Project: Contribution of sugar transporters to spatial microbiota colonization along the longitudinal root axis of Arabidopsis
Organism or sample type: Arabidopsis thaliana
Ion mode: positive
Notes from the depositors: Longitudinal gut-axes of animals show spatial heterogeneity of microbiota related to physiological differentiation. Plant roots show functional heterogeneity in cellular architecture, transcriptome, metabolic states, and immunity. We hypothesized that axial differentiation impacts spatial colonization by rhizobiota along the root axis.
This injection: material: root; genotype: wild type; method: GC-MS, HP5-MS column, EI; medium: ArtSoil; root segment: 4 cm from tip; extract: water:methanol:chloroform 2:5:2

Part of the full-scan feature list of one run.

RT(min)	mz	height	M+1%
10.16	174.119	4.2e3	-
10.16	248.140	5.8e3	23
10.26	69.032	3.1e3	-
10.27	218.147	3.5e3	-
10.30	257.111	3.0e3	-
10.33	243.095	1.9e4	21
10.39	117.041	9.4e3	11
10.39	229.169	7.5e3	24
10.39	129.041	3.5e3	-
10.43	71.087	3.3e3	-
10.46	252.072	5.8e3	-
10.53	142.073	3.1e3	-
10.55	281.060	3.3e3	30
10.59	255.096	1.1e4	22
10.60	71.075	1.4e4	-
10.60	72.083	1.2e4	-
10.65	155.105	2.8e4	15
10.65	139.074	5.3e3	-
10.66	211.008	6.0e3	-
10.66	179.070	3.1e3	20
10.70	100.024	4.1e3	-
10.75	199.121	3.1e3	-
10.77	384.997	1.1e4	29
10.77	207.040	8.9e3	25
10.77	265.029	7.3e3	28
10.77	248.998	7.2e3	-
10.77	419.049	3.3e3	31
10.77	271.092	3.2e3	21
10.77	382.988	1.8e4	36
10.77	324.999	1.6e4	34
10.77	299.073	4.2e3	-
10.77	487.094	3.6e3	51
10.77	191.012	3.6e3	-
10.77	70.070	3.5e3	-
10.77	285.059	3.5e3	-
10.77	117.027	3.4e3	-
10.77	98.064	3.2e3	-
10.77	250.996	3.1e3	28
10.78	71.088	5.3e3	-
10.78	85.104	3.1e3	-
